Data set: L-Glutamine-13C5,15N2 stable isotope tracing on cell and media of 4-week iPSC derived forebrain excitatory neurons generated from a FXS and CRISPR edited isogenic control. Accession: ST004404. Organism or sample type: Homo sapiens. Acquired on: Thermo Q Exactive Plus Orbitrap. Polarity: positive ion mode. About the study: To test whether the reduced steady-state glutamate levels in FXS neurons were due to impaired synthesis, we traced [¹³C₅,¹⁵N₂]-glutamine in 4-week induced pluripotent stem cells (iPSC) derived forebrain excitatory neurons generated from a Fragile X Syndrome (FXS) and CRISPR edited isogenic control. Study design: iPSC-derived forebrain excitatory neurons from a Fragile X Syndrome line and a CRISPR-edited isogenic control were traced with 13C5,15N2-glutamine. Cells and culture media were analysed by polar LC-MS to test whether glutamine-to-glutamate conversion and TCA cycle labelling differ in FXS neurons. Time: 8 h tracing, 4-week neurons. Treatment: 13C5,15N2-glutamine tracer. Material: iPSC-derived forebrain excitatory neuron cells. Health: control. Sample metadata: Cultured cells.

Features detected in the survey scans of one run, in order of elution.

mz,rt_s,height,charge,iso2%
71.069,891,5.9e4,-,-
160.901,891,5.6e4,-,-
123.081,891,5.3e4,-,-
209.154,891,4.3e4,-,-
236.149,891,4.1e4,-,-
119.040,891,3.8e4,-,-
217.191,891,3.7e4,-,-
122.060,891,3.7e4,-,-
141.091,891,3.4e4,-,-
114.105,893,4.9e4,-,-
99.067,893,4.9e4,-,-
219.989,894,7.8e4,-,-
221.074,894,6.8e4,-,-
145.934,894,6.2e4,-,-
162.113,894,6.2e4,-,-
212.106,894,5.8e4,-,-
96.958,894,5.5e4,-,-
117.091,894,5.5e4,-,-
196.126,894,4.6e4,-,-
133.086,894,4.5e4,-,-
157.080,894,4.3e4,-,-
452.880,896,7.6e4,-,-
185.129,896,4.4e4,-,-
223.192,896,4.3e4,-,-
252.158,897,7.5e4,-,-
239.106,897,7.1e4,-,-
268.893,897,5.9e4,-,-
174.149,897,5.8e4,-,-
158.093,897,5.6e4,-,-
170.093,897,5.5e4,-,-
398.265,897,5.3e4,-,-
285.200,897,5.1e4,-,-
392.287,897,4.8e4,-,-
165.077,897,4.8e4,-,-
139.098,899,6.9e4,-,-
273.142,899,6.8e4,-,-
183.113,899,6.6e4,-,-
203.184,899,4.8e4,-,-
83.050,899,4.7e4,-,-
240.143,899,4.7e4,-,-
